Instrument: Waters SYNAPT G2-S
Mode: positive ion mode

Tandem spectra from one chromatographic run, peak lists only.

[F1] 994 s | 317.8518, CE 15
132.9029 80
134.9546 61
141.8871 59
170.1715 100
172.8617 62
190.8731 72
210.8510 56
218.8773 93
229.8643 61
235.8548 80
246.8822 54
272.8864 67
273.8513 85
309.2548 62

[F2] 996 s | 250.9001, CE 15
123.1204 25
133.9050 28
134.8797 20
139.8647 17
149.9066 100
150.9168 45
152.9197 17
167.9156 17
174.8840 17
191.9196 17
197.9195 33
201.2484 17
212.0401 28
232.8250 20

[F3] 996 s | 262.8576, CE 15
103.9544 57
113.8885 70
117.9367 54
129.8830 97
131.9043 100
150.1848 57
151.9245 73
156.8984 76
175.0329 62
179.9165 62
180.0092 57
195.9072 62
203.8645 65
235.1272 95

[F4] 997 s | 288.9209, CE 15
109.8732 32
114.9463 29
114.9694 28
119.8465 49
128.8728 86
129.9019 44
170.8681 31
172.8631 85
191.8427 29
202.8979 31
210.8780 32
212.8710 100
247.0367 32
252.9248 43

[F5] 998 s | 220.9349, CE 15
104.8997 29
132.8998 18
132.9063 56
133.9133 100
133.9320 17
138.9639 34
157.9005 26
168.9221 17
188.9327 17

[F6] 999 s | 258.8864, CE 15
107.8896 100
111.8895 50
111.8935 65
144.8661 57
148.9037 37
156.8862 31
180.9236 34
183.8377 59
189.8163 32
198.9253 34
199.0009 37
200.9247 65
201.9436 35
254.8401 44

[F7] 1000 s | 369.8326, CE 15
134.9418 77
141.1740 74
161.8716 77
197.9626 63
214.8259 77
248.8230 65
249.8374 100
262.8415 74
269.1075 74
271.8484 95
277.8113 65
280.8430 67
292.7852 67
311.8456 84

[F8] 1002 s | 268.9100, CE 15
127.8643 38
128.8705 50
128.8943 40
132.9067 47
133.9129 45
156.8861 59
162.9273 47
174.8951 38
176.9173 100
187.8391 40
194.8729 53
211.8643 45
212.8838 71
231.8338 45

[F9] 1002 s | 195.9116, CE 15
136.0786 100
186.5937 59

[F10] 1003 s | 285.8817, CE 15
128.8706 70
129.9041 15
135.8710 45
172.8611 16
175.0599 19
189.8693 15
192.8763 19
202.9137 17
209.8779 100
227.8833 75
229.8713 16
240.8886 17
250.8977 19
253.0585 23

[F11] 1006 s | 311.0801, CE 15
156.0752 15
192.8294 6
209.8728 100
210.8707 11
210.8792 13
210.8854 8
211.8713 12
211.8813 9
227.8846 14
228.8768 6
229.8824 8
245.8926 8
250.9049 7
251.8975 10

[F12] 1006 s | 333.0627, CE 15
140.9199 48
186.8318 53
186.8417 39
187.0965 43
187.8268 45
188.8422 65
231.8613 44
232.8349 45
249.8319 80
249.8363 46
250.8312 54
255.8533 93
268.8721 100
299.8342 38

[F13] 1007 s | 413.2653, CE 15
177.0927 41
204.8340 91
264.8044 74
265.8070 100
268.8452 35
277.3446 44
277.7709 45
284.8226 56
288.7960 45
301.1371 46
339.7406 38
355.8004 61
355.8095 46
413.2691 63

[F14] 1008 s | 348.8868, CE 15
136.0624 16
204.8339 100
206.8290 7
212.8916 7
220.8264 8
221.8376 4
222.8420 10
222.8483 4
224.8425 4
249.8348 7
266.8385 22
284.8498 5
291.7590 4
297.8893 9

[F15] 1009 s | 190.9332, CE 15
100.9139 34
106.8563 30
107.0530 30
131.9083 25
134.8910 62
150.9133 71
151.9407 36
174.0296 100

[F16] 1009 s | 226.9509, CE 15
132.9052 100
140.9118 17
146.8810 28
167.9181 37

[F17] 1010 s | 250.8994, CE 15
122.9916 25
132.9015 47
133.9084 67
139.8632 31
140.0155 100
147.9134 43
149.9107 81
150.0018 27
150.9048 52
150.9140 56
152.1050 25
185.8891 27
192.2131 35
195.8918 45

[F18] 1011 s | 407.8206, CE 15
172.8622 22
176.1712 29
235.9995 25
261.7743 26
264.8008 100
265.7977 35
265.8059 56
281.8052 41
282.8077 46
283.8068 23
298.8085 51
326.8055 57
327.8014 35
332.8135 24

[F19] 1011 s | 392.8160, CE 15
135.0040 50
193.8546 70
212.8262 53
213.8297 62
228.8485 64
246.0925 70
257.8212 100
274.8195 58
277.0838 60
282.7875 48
304.8324 53
312.1669 70
312.7992 62
331.8271 73

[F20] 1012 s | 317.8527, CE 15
128.8705 46
128.9074 19
134.0796 16
144.9333 16
155.0274 39
190.8722 22
194.8512 100
211.8676 18
212.9161 21
214.8415 25
214.8808 16
218.8885 23
262.2087 18
301.8419 17

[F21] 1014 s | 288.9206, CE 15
113.9095 79
120.0813 46
135.0853 52
167.0379 56
172.8593 100
201.9809 52
207.0291 56
212.8707 75
213.8319 60
229.8745 47
230.8721 92
247.8819 52
256.9237 53
274.9743 68

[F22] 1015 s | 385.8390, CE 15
191.8252 51
206.8301 45
214.9972 38
237.8331 62
250.8783 63
256.8567 53
264.8003 60
272.8539 38
276.8322 37
278.2959 37
289.7913 39
298.7886 56
321.8222 60
346.9693 100

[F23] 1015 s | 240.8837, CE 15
154.8957 100

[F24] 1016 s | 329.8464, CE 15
132.9039 89
157.8952 98
189.8487 69
199.8308 78
218.8455 69
220.9336 98
231.8571 73
232.8268 65
232.8389 78
244.8868 65
247.8309 80
253.8327 100
268.8516 78
272.8430 64

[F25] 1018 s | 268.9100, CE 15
116.9308 43
125.8677 43
136.0687 46
171.8569 87
180.9212 75
181.9471 61
185.9079 38
204.9112 41
206.9040 54
212.8772 57
213.8439 100
227.8826 57
228.8784 46
229.8283 36

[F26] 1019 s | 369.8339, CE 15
144.9065 67
171.9051 62
197.8601 88
206.8354 81
211.8422 79
225.7972 74
247.3046 81
250.0896 98
250.8331 69
251.8604 76
264.8235 67
312.8426 69
329.8499 64
365.3344 100

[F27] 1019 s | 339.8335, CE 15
169.0818 45
188.8365 45
189.8286 37
191.8231 36
191.8862 37
206.9017 100
208.8362 43
222.7990 38
226.8592 50
237.8683 44
263.8712 50
279.8630 43
301.2693 35
304.8230 40

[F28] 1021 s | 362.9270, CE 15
147.8744 71
164.9046 58
194.8786 53
221.8414 93
244.8225 53
262.8635 100
281.0481 56
283.8313 57
283.8433 55
303.8527 53
304.8203 47
326.1853 62
326.8337 91
340.4181 78

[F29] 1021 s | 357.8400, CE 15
157.9015 28
193.8382 30
206.9025 42
207.8416 30
215.7947 24
224.9016 37
254.8426 100
255.2221 26
271.8693 19
288.8749 24
289.8564 26
321.8224 25
322.8317 22
350.7227 25

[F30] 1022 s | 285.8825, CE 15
153.9224 38
157.8931 100
170.8677 100
172.8616 66
190.9658 40
209.8684 40
209.8746 73
210.8834 72
212.8680 60
217.8817 38
227.8859 42
229.8701 58
240.8750 51
240.8875 40

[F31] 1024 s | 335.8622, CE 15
134.9139 32
171.8588 38
179.0403 30
187.8340 31
189.8734 100
190.8529 100
195.8879 30
202.8421 31
205.8436 51
217.8648 45
233.8575 51
249.8372 47
254.8407 34
290.8628 36

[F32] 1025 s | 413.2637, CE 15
169.8621 87
233.1835 83
246.8745 70
260.8445 65
265.8044 96
265.8182 100
278.7774 87
281.0945 70
282.8177 78
293.8201 74
314.7698 78
332.8092 89
361.7932 85
377.4302 65

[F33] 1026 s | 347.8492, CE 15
136.0652 13
178.0779 8
187.8587 10
202.8393 16
204.8309 52
204.8361 100
206.8321 8
248.8286 8
252.3072 16
266.8308 10
266.8398 9
267.8372 10
302.8144 8
307.8610 11

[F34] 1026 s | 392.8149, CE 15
121.8963 79
156.8892 71
178.8773 63
188.8575 96
195.8848 53
220.9017 84
257.8072 63
258.8279 75
259.9734 67
275.8261 100
286.7855 61
304.7644 82
307.0816 57
383.8945 63

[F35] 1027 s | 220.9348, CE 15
150.9146 100
158.9173 35
182.9751 37

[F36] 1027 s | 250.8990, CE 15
117.0696 71
118.9231 86
132.9045 71
147.0902 100
205.8443 86
213.8798 61
215.0865 89

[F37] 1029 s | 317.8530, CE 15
116.9315 40
154.8993 40
179.0760 72
193.8610 46
195.8723 60
196.9037 100
200.8736 60
216.2173 53
218.8473 54
239.8454 56
240.8311 63
254.8191 49
254.8749 42
259.8219 49

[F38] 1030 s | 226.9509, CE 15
132.9033 64
134.1717 100
135.9083 82
169.8725 68

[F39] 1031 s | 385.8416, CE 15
184.8911 46
189.8305 41
224.9139 47
254.8459 45
256.8485 70
264.7976 70
271.7539 50
283.8212 53
284.7977 47
310.7886 42
319.8636 100
329.8058 38
342.3910 39
361.1897 47

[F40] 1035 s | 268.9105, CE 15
107.9436 35
132.9045 45
144.9222 83
208.8816 42
209.8690 90
210.8808 48
212.8671 52
214.8590 52
215.0848 100
233.8643 38
249.2967 83
250.9037 43
251.9004 55

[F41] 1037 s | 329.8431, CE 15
140.9603 27
148.9037 23
199.8340 24
209.8766 32
215.8487 41
217.8419 100
227.8351 36
233.8233 23
240.8808 29
249.8325 70
269.8425 27
280.1207 26
287.0042 24
312.6737 25

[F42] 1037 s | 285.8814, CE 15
139.8631 65
140.9105 38
157.9005 60
172.8633 51
193.8732 39
209.8718 100
212.8675 64
227.8821 58
228.0920 39
230.9204 45
235.8498 35
246.9455 34
250.9022 34
261.0132 51

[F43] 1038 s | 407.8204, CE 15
136.0644 100
227.8192 68
230.7944 71
244.8123 74
257.8145 82
264.8021 88
274.7965 89
276.8234 70
295.0473 70
298.8093 77
310.7861 81
318.7913 67
326.8006 80
329.7739 67

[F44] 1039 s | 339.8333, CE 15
171.8579 100
175.8328 38
188.8360 37
189.8713 67
190.8360 39
206.9007 96
224.9132 52
233.8582 39
237.8439 36
242.9258 37
245.8714 73
257.8533 58
285.8374 36
299.8455 61

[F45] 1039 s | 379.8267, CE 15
125.8303 100
144.8697 62
164.8719 50
230.8001 63
259.7845 65
271.8450 54
280.7941 67
299.8366 98
314.8816 62
315.7865 52
318.8006 69
318.8186 69
324.8569 85
336.8262 67

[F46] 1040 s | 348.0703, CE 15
136.0634 6
156.8902 11
204.8338 100
205.8317 8
211.8773 6
222.8477 17
248.8241 10
249.8362 13
257.7317 6
266.8344 14
267.8350 5
284.8423 7
286.7888 6
307.8017 6

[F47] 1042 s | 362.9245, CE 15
175.8675 70
203.0556 62
211.1425 49
229.8691 100
232.8529 72
246.8023 83
282.8353 77
285.8261 68
301.1781 57
301.8164 77
302.8225 85
319.0185 64
320.2187 70
333.1665 51

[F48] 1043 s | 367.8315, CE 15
151.9697 64
223.8960 55
228.8155 60
237.8375 79
247.8343 79
249.8246 81
255.1297 100
257.8809 57
264.7987 62
278.7957 62
286.8447 55
289.8422 80
310.8037 93
311.8432 55

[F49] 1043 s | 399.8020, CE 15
148.8986 60
190.8772 81
211.7914 79
240.8743 100
241.8458 74
264.8022 57
275.8010 87
284.7986 57
288.8730 85
296.8925 98
320.7577 83
336.8686 57
353.8539 96
354.8018 57

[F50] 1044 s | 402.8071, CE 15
158.9293 69
176.8399 39
219.0826 39
221.2131 58
251.8194 100
279.7661 52
282.8251 41
295.7975 55
300.8246 42
312.3510 64
318.8192 45
320.7541 62
321.7488 45
344.7822 95

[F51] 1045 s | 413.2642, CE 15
136.0623 58
202.8932 57
204.8330 68
244.8888 57
265.8026 62
279.8629 51
280.9016 57
282.8022 53
286.8139 92
302.8179 77
304.7649 100
309.7954 53
356.8003 64
357.8079 75

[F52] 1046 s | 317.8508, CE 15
116.9351 27
127.8847 25
129.1111 37
170.9885 27
190.8808 100
191.0776 52
199.7626 45
204.8897 49
214.8589 34
218.8888 26
230.8482 37
257.8563 30
276.8583 34
308.7167 41

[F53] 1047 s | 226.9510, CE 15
141.8772 50
156.8891 22
156.8935 100
194.9112 47
211.8494 88

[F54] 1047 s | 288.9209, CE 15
110.9470 20
128.8700 100
136.8792 20
144.9933 32
172.8589 82
172.9305 22
176.9090 24
188.8801 45
192.2171 27
204.8330 48
215.8275 39
218.8698 29
229.8722 58
231.8627 38

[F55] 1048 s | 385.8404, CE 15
118.8868 44
136.9369 42
165.1316 51
184.8842 39
186.9215 40
256.8521 55
257.8486 38
265.8058 38
280.8467 61
285.0930 78
286.8485 38
298.7931 38
323.1852 58
339.8406 100

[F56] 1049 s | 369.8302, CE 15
136.0603 50
174.8732 52
214.8622 50
218.8273 61
228.9384 42
247.8527 39
249.8379 100
249.9996 41
269.8118 53
280.2900 50
283.8433 41
288.8501 50
291.7964 39
303.8510 64

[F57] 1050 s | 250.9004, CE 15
124.8945 22
132.9050 100
133.9142 41
150.9123 48
151.9240 19
167.9194 30
171.8519 18
171.8601 19
173.0817 36
179.0811 24
188.8857 21
191.9063 19
204.9132 25

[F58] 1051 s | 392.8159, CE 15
110.0684 52
116.9313 37
156.8898 64
169.0143 35
212.8296 40
228.8437 49
244.7939 100
256.8003 56
258.8266 56
258.8322 45
261.7881 41
274.8234 51
291.1183 37
349.0285 97

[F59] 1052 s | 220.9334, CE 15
151.9217 100

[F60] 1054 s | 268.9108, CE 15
102.9278 36
113.8680 29
171.8620 40
180.0320 40
185.8839 38
198.9280 100
210.8808 82
212.8717 29
222.7843 100
224.9158 31
224.9248 44
231.8371 36
233.8547 47
250.9007 29
